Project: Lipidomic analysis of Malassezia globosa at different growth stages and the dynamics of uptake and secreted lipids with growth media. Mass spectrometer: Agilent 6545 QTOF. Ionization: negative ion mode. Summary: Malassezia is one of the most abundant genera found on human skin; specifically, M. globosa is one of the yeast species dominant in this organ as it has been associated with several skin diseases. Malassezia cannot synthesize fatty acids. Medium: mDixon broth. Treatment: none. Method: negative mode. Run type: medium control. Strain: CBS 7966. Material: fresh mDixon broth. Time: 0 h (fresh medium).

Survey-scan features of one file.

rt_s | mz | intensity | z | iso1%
51 | 696.928 | 1.8e3 | 1 | 44
51 | 346.006 | 1.8e3 | - | -
51 | 307.073 | 1.1e3 | - | -
51 | 393.007 | 2.4e3 | 1 | 42
51 | 208.098 | 1.3e3 | - | -
51 | 219.041 | 1.1e3 | - | -
51 | 169.124 | 1.6e3 | - | -
51 | 724.994 | 1.1e3 | 1 | 53
51 | 139.113 | 1.0e3 | - | -
52 | 159.103 | 1.8e3 | - | -
52 | 225.114 | 1.3e3 | - | -
52 | 394.997 | 2.6e3 | 1 | 31
52 | 183.103 | 1.7e3 | - | -
52 | 462.994 | 1.4e3 | - | -
53 | 271.155 | 2.3e3 | - | -
53 | 197.119 | 1.8e3 | - | -
53 | 363.970 | 1.4e3 | - | -
53 | 490.298 | 1.3e3 | - | -
54 | 242.140 | 2.2e3 | - | -
54 | 490.302 | 1.9e3 | - | -
54 | 138.019 | 1.4e3 | - | -
54 | 534.308 | 1.3e3 | - | -
54 | 531.270 | 1.2e3 | - | -
54 | 242.177 | 2.4e3 | - | -
54 | 435.277 | 1.9e3 | 1 | 28
54 | 560.285 | 1.7e3 | - | -
54 | 353.201 | 1.5e3 | - | -
54 | 449.255 | 1.3e3 | - | -
54 | 309.174 | 2.6e3 | - | -
54 | 876.562 | 1.7e3 | 1 | 69
54 | 183.140 | 1.6e3 | - | -
54 | 157.016 | 1.6e3 | - | -
54 | 301.203 | 1.5e3 | - | -
54 | 868.560 | 1.2e3 | - | -
54 | 898.587 | 1.2e3 | - | -
54 | 811.537 | 1.2e3 | 1 | 74
54 | 858.580 | 1.1e3 | - | -
54 | 404.253 | 1.1e3 | - | -
54 | 228.161 | 1.0e3 | - | -
55 | 481.282 | 3.0e3 | 1 | 27
55 | 139.007 | 2.8e3 | - | -
55 | 829.548 | 2.6e3 | 1 | 57
55 | 209.119 | 2.6e3 | - | -
55 | 337.207 | 2.1e3 | 1 | 23
55 | 748.492 | 2.1e3 | 1 | 31
55 | 595.293 | 2.0e3 | 1 | 53
55 | 853.525 | 1.9e3 | - | -
55 | 421.228 | 1.8e3 | - | -
55 | 594.297 | 1.5e3 | - | -
55 | 297.154 | 1.4e3 | - | -
55 | 505.181 | 1.2e3 | - | -
55 | 381.233 | 1.1e3 | - | -
55 | 397.227 | 1.1e3 | - | -
55 | 566.284 | 1.1e3 | - | -
55 | 425.257 | 1.1e3 | - | -
55 | 311.187 | 1.1e3 | - | -
55 | 884.587 | 1.0e3 | 1 | 83
55 | 450.291 | 2.9e3 | - | -
55 | 747.489 | 2.6e3 | - | -
55 | 326.188 | 2.3e3 | - | -
55 | 497.294 | 2.2e3 | 1 | 40
55 | 343.214 | 1.9e3 | - | -
55 | 840.568 | 1.9e3 | - | -
55 | 495.296 | 1.8e3 | - | -
55 | 475.270 | 1.7e3 | - | -
55 | 567.283 | 1.6e3 | - | -
55 | 521.293 | 1.5e3 | - | -
55 | 487.265 | 1.4e3 | 1 | 43
55 | 496.298 | 1.3e3 | - | -
55 | 373.260 | 1.3e3 | - | -
55 | 367.212 | 1.1e3 | - | -
55 | 1267.821 | 1.1e3 | 1 | 109
55 | 513.307 | 1.0e3 | - | -
55 | 297.171 | 1.0e3 | - | -
55 | 444.273 | 2.5e3 | - | -
55 | 479.285 | 1.9e3 | 1 | 48
55 | 349.204 | 1.4e3 | - | -
55 | 745.508 | 1.3e3 | 1 | 60
55 | 523.288 | 1.2e3 | - | -
55 | 514.285 | 1.2e3 | - | -
55 | 357.229 | 1.1e3 | - | -
56 | 468.979 | 3.0e3 | 1 | 47
56 | 737.522 | 2.7e3 | 1 | 51
56 | 173.119 | 2.6e3 | - | -
56 | 392.230 | 2.6e3 | 1 | 34
56 | 365.210 | 1.4e3 | - | -
56 | 299.187 | 1.4e3 | - | -
56 | 239.129 | 1.2e3 | - | -
56 | 327.182 | 1.2e3 | - | -
56 | 465.241 | 1.1e3 | - | -
56 | 838.584 | 1.8e3 | 1 | 53
56 | 354.234 | 1.3e3 | - | -
56 | 492.260 | 1.2e3 | - | -
56 | 466.243 | 1.0e3 | - | -
56 | 373.242 | 1.8e3 | - | -
56 | 307.192 | 1.7e3 | - | -
57 | 130.041 | 1.1e3 | - | -
57 | 165.056 | 2.4e3 | - | -
57 | 168.836 | 1.4e3 | - | -
57 | 371.245 | 1.1e3 | - | -
58 | 170.833 | 1.9e3 | - | -
58 | 211.135 | 2.1e3 | - | -
58 | 359.281 | 1.3e3 | - | -
58 | 169.834 | 1.2e3 | - | -
58 | 426.266 | 2.0e3 | 1 | 38
58 | 403.250 | 1.9e3 | - | -
58 | 197.156 | 1.6e3 | - | -
58 | 357.210 | 1.3e3 | - | -
58 | 533.284 | 1.2e3 | - | -
58 | 419.244 | 1.1e3 | - | -
59 | 479.267 | 2.3e3 | 1 | 30
59 | 536.322 | 1.8e3 | 1 | 35
59 | 433.261 | 1.8e3 | 1 | 38
59 | 493.318 | 1.6e3 | - | -
59 | 535.325 | 1.4e3 | - | -
59 | 463.307 | 1.2e3 | - | -
59 | 905.609 | 1.1e3 | 1 | 76
59 | 449.351 | 2.5e3 | - | -
59 | 492.333 | 1.6e3 | - | -
59 | 223.135 | 1.3e3 | - | -
59 | 130.996 | 1.1e3 | - | -
60 | 895.606 | 1.7e3 | 1 | 68
60 | 925.617 | 2.9e3 | 1 | 71
60 | 876.563 | 2.7e3 | 1 | 85
60 | 447.297 | 2.9e3 | - | -
60 | 855.545 | 2.4e3 | 1 | 60
60 | 519.262 | 2.0e3 | - | -
60 | 337.206 | 1.7e3 | - | -
60 | 745.474 | 1.2e3 | - | -
60 | 381.233 | 1.2e3 | - | -
60 | 564.269 | 1.1e3 | - | -
61 | 836.537 | 3.2e3 | - | -
61 | 265.148 | 3.1e3 | - | -
61 | 468.262 | 3.0e3 | - | -
61 | 131.014 | 2.3e3 | - | -
61 | 1225.797 | 2.3e3 | 1 | 74
61 | 717.441 | 2.0e3 | 1 | 46
61 | 565.266 | 2.0e3 | 1 | 47
61 | 547.275 | 1.8e3 | - | -
61 | 1255.757 | 1.6e3 | 1 | 55
61 | 421.227 | 1.4e3 | - | -
61 | 857.588 | 1.4e3 | - | -
61 | 293.179 | 2.9e3 | - | -
61 | 731.458 | 2.2e3 | 1 | 53
61 | 204.018 | 2.1e3 | - | -
61 | 297.154 | 1.8e3 | - | -
61 | 593.278 | 1.6e3 | 1 | 60
61 | 309.174 | 1.5e3 | - | -
61 | 477.268 | 1.5e3 | 1 | 37
61 | 592.281 | 1.4e3 | - | -
61 | 849.494 | 1.3e3 | 1 | 63
61 | 473.253 | 1.3e3 | - | -
61 | 829.548 | 1.3e3 | 1 | 45
61 | 495.278 | 1.0e3 | - | -
61 | 423.277 | 2.1e3 | - | -
61 | 353.201 | 1.7e3 | - | -
61 | 132.013 | 1.6e3 | - | -
61 | 521.274 | 1.6e3 | - | -
61 | 493.279 | 1.2e3 | - | -
62 | 880.576 | 2.8e3 | - | -
62 | 1286.856 | 1.3e3 | 1 | 46
62 | 357.230 | 1.5e3 | - | -
62 | 746.472 | 1.2e3 | 1 | 66
62 | 786.519 | 1.1e3 | - | -
62 | 548.232 | 2.3e3 | - | -
62 | 548.205 | 2.1e3 | - | -
62 | 935.578 | 1.3e3 | 1 | 55
62 | 203.016 | 1.1e3 | - | -
63 | 491.319 | 2.7e3 | - | -
63 | 474.305 | 2.3e3 | - | -
63 | 393.266 | 1.8e3 | 1 | 30
63 | 1368.917 | 2.3e3 | 1 | 74
63 | 534.308 | 2.2e3 | - | -
63 | 561.323 | 2.1e3 | - | -
63 | 714.465 | 1.8e3 | 1 | 71
63 | 535.324 | 1.5e3 | - | -
63 | 975.614 | 1.1e3 | 1 | 65
63 | 546.206 | 2.1e3 | 1 | 44
63 | 923.617 | 2.1e3 | 1 | 75
63 | 904.611 | 2.0e3 | - | -
63 | 1384.887 | 1.8e3 | 1 | 87
63 | 742.495 | 1.5e3 | 1 | 50
63 | 516.296 | 1.3e3 | - | -
63 | 533.310 | 1.1e3 | - | -
63 | 549.209 | 1.1e3 | - | -
64 | 536.323 | 2.7e3 | 1 | 35
64 | 474.288 | 2.1e3 | 1 | 36
64 | 432.313 | 3.2e3 | - | -
64 | 243.161 | 3.0e3 | - | -
64 | 325.203 | 1.9e3 | - | -
64 | 1390.899 | 1.2e3 | 1 | 83
64 | 428.281 | 1.3e3 | - | -
65 | 355.231 | 1.4e3 | - | -
65 | 433.318 | 1.1e3 | - | -
66 | 209.155 | 3.0e3 | 1 | 14
66 | 211.134 | 1.3e3 | - | -
66 | 109.041 | 1.9e3 | - | -
66 | 437.291 | 1.3e3 | - | -
66 | 363.255 | 1.8e3 | - | -
66 | 167.836 | 1.3e3 | - | -
66 | 469.284 | 1.2e3 | - | -
66 | 221.800 | 1.1e3 | - | -
67 | 466.318 | 2.1e3 | - | -
67 | 255.161 | 2.0e3 | - | -
67 | 169.834 | 1.6e3 | - | -
67 | 527.323 | 1.5e3 | - | -
67 | 223.797 | 1.4e3 | - | -
67 | 393.266 | 1.6e3 | - | -
67 | 466.321 | 1.5e3 | - | -
67 | 364.258 | 1.0e3 | - | -
69 | 389.270 | 2.0e3 | - | -
69 | 116.025 | 1.5e3 | - | -
69 | 479.266 | 1.0e3 | - | -
69 | 157.872 | 1.0e3 | - | -
70 | 450.288 | 1.9e3 | - | -
70 | 267.161 | 1.3e3 | - | -
70 | 477.267 | 1.1e3 | - | -
70 | 171.831 | 1.1e3 | - | -
70 | 869.543 | 1.8e3 | 1 | 62
70 | 469.238 | 1.3e3 | - | -
70 | 403.249 | 1.2e3 | - | -
70 | 441.242 | 1.2e3 | - | -
70 | 452.310 | 1.1e3 | - | -
71 | 248.972 | 3.0e3 | - | -
71 | 841.548 | 1.8e3 | 1 | 64
71 | 549.268 | 1.2e3 | - | -
71 | 465.324 | 2.8e3 | 1 | 30
71 | 471.253 | 2.4e3 | 1 | 48
71 | 359.283 | 1.3e3 | - | -
71 | 328.221 | 1.0e3 | - | -
71 | 498.273 | 2.0e3 | 1 | 33
71 | 172.830 | 1.4e3 | - | -
71 | 311.187 | 1.1e3 | - | -
72 | 479.282 | 1.7e3 | - | -
72 | 327.219 | 3.1e3 | - | -
72 | 467.303 | 1.6e3 | - | -
72 | 168.836 | 1.4e3 | - | -
72 | 449.292 | 1.3e3 | - | -
72 | 331.193 | 1.1e3 | - | -
73 | 170.833 | 2.0e3 | - | -
73 | 223.134 | 1.4e3 | - | -
73 | 257.176 | 2.9e3 | 1 | 17
73 | 361.239 | 2.5e3 | - | -
73 | 430.297 | 1.9e3 | - | -
73 | 534.345 | 1.3e3 | - | -
73 | 203.016 | 1.1e3 | - | -
74 | 495.296 | 2.6e3 | - | -
74 | 130.996 | 1.3e3 | - | -
74 | 452.291 | 2.9e3 | - | -
74 | 838.583 | 2.9e3 | - | -
74 | 265.149 | 2.7e3 | - | -
74 | 496.298 | 2.0e3 | - | -
74 | 421.228 | 2.0e3 | - | -
74 | 748.493 | 1.8e3 | 1 | 48
74 | 1267.820 | 1.5e3 | 1 | 75
74 | 520.296 | 1.2e3 | - | -
74 | 498.296 | 1.2e3 | - | -
74 | 911.571 | 1.1e3 | - | -
74 | 567.282 | 3.2e3 | - | -
74 | 873.611 | 2.9e3 | 1 | 66
74 | 720.462 | 2.1e3 | 1 | 39
74 | 570.295 | 1.2e3 | - | -
74 | 541.283 | 1.2e3 | - | -
74 | 352.251 | 1.0e3 | - | -
74 | 480.286 | 1.0e3 | - | -
75 | 858.579 | 2.6e3 | - | -
75 | 514.284 | 2.5e3 | - | -
75 | 877.490 | 2.4e3 | 1 | 52
75 | 571.292 | 1.7e3 | - | -
75 | 566.286 | 1.5e3 | - | -
75 | 1230.847 | 1.4e3 | - | -
75 | 487.266 | 2.0e3 | 1 | 31
75 | 854.528 | 1.6e3 | - | -
75 | 809.398 | 1.5e3 | - | -
75 | 809.439 | 1.2e3 | - | -
75 | 810.315 | 1.2e3 | - | -
75 | 809.477 | 1.2e3 | - | -
75 | 236.105 | 1.1e3 | - | -
75 | 479.283 | 2.8e3 | - | -
75 | 595.293 | 1.7e3 | - | -
75 | 809.249 | 1.7e3 | - | -
75 | 809.342 | 1.6e3 | - | -
75 | 404.311 | 1.5e3 | - | -
75 | 809.376 | 1.5e3 | - | -
75 | 912.583 | 1.1e3 | - | -
76 | 1261.805 | 2.6e3 | 1 | 74
76 | 290.140 | 2.2e3 | 1 | 25
76 | 326.189 | 1.8e3 | - | -
76 | 493.280 | 1.3e3 | - | -
76 | 478.288 | 1.1e3 | - | -
76 | 275.170 | 1.1e3 | - | -
76 | 404.487 | 1.0e3 | - | -
76 | 497.294 | 3.2e3 | - | -
76 | 721.527 | 2.7e3 | 1 | 35
76 | 450.292 | 2.7e3 | - | -
76 | 823.555 | 2.6e3 | 1 | 46
76 | 522.288 | 1.9e3 | - | -
76 | 523.289 | 2.5e3 | 1 | 43
76 | 839.558 | 2.3e3 | - | -
76 | 297.154 | 1.7e3 | - | -
76 | 340.204 | 1.6e3 | - | -
76 | 1271.834 | 1.4e3 | 1 | 68
76 | 104.997 | 1.3e3 | - | -
76 | 568.292 | 1.3e3 | - | -
76 | 705.441 | 1.2e3 | - | -
76 | 515.286 | 1.1e3 | - | -
76 | 596.295 | 1.0e3 | 1 | 54
77 | 853.525 | 2.9e3 | - | -
77 | 521.293 | 2.4e3 | - | -
77 | 309.175 | 2.0e3 | - | -
77 | 547.297 | 1.7e3 | - | -
77 | 513.287 | 1.3e3 | - | -
77 | 331.250 | 1.3e3 | - | -
77 | 569.294 | 1.3e3 | - | -
77 | 549.288 | 1.2e3 | - | -
77 | 490.319 | 3.1e3 | 1 | 31
77 | 898.606 | 2.7e3 | 1 | 57
77 | 132.013 | 2.7e3 | - | -
77 | 361.240 | 2.2e3 | 1 | 35
77 | 594.296 | 1.3e3 | - | -
77 | 591.300 | 1.2e3 | - | -
77 | 769.528 | 1.2e3 | - | -
77 | 839.587 | 1.2e3 | - | -
77 | 179.014 | 1.1e3 | - | -
77 | 397.228 | 1.1e3 | - | -
77 | 512.280 | 2.3e3 | - | -
77 | 130.017 | 1.9e3 | - | -
77 | 590.297 | 1.7e3 | - | -
77 | 537.290 | 1.4e3 | - | -
77 | 381.233 | 1.3e3 | - | -
77 | 353.200 | 1.2e3 | - | -
78 | 139.007 | 3.2e3 | - | -
78 | 953.613 | 2.9e3 | 1 | 63
78 | 204.017 | 2.2e3 | - | -
78 | 813.553 | 1.8e3 | 1 | 67
78 | 906.574 | 1.7e3 | 1 | 77
78 | 430.298 | 2.3e3 | 1 | 35
78 | 475.269 | 1.7e3 | - | -
78 | 337.206 | 1.5e3 | - | -
78 | 881.561 | 1.1e3 | 1 | 72
78 | 802.496 | 1.0e3 | 1 | 61
79 | 492.259 | 1.4e3 | - | -
79 | 337.239 | 2.0e3 | 1 | 26
79 | 205.014 | 2.4e3 | - | -
80 | 213.150 | 1.2e3 | - | -
80 | 171.103 | 1.1e3 | - | -
80 | 116.026 | 1.7e3 | - | -
80 | 211.134 | 1.2e3 | - | -
80 | 125.900 | 2.6e3 | - | -
80 | 172.830 | 2.0e3 | - | -
81 | 447.313 | 2.9e3 | - | -
81 | 477.341 | 1.0e3 | - | -
81 | 797.559 | 1.0e3 | 1 | 57
82 | 476.338 | 2.4e3 | - | -
82 | 109.041 | 2.0e3 | - | -
82 | 107.025 | 1.6e3 | - | -
82 | 119.025 | 1.3e3 | - | -
82 | 517.291 | 1.3e3 | - | -
82 | 840.601 | 1.3e3 | - | -
82 | 433.277 | 2.0e3 | - | -
82 | 744.491 | 1.6e3 | 1 | 57
82 | 923.638 | 1.4e3 | 1 | 73
82 | 841.602 | 1.1e3 | - | -
82 | 887.613 | 2.4e3 | 1 | 39
82 | 758.506 | 1.7e3 | 1 | 45
82 | 468.291 | 1.2e3 | 1 | 48
82 | 698.469 | 1.1e3 | - | -
83 | 239.130 | 3.2e3 | - | -
83 | 520.328 | 2.4e3 | - | -
83 | 548.319 | 1.6e3 | 1 | 36
83 | 468.288 | 1.3e3 | 1 | 43
83 | 519.334 | 1.2e3 | - | -
83 | 572.328 | 1.1e3 | 1 | 60
83 | 772.523 | 1.1e3 | - | -
83 | 195.140 | 1.6e3 | - | -
83 | 475.324 | 1.2e3 | - | -
84 | 479.338 | 2.0e3 | - | -
84 | 436.296 | 1.6e3 | - | -
84 | 481.284 | 1.3e3 | - | -
84 | 479.301 | 1.6e3 | 1 | 41
84 | 783.578 | 2.2e3 | 1 | 61
84 | 799.575 | 1.4e3 | 1 | 49
85 | 449.293 | 2.7e3 | - | -
85 | 427.264 | 1.5e3 | - | -
85 | 463.307 | 1.2e3 | - | -
85 | 450.296 | 1.3e3 | - | -
86 | 146.965 | 1.0e3 | - | -
87 | 271.192 | 1.5e3 | - | -
87 | 490.355 | 1.3e3 | - | -
87 | 509.277 | 1.9e3 | - | -
87 | 426.268 | 1.3e3 | - | -
88 | 223.798 | 1.9e3 | - | -
88 | 779.547 | 1.6e3 | 1 | 35
88 | 437.311 | 1.0e3 | - | -
88 | 249.151 | 2.6e3 | - | -
88 | 283.193 | 1.1e3 | - | -
88 | 465.287 | 1.4e3 | - | -
89 | 116.026 | 1.3e3 | - | -
89 | 169.160 | 1.2e3 | - | -
89 | 363.255 | 1.2e3 | - | -
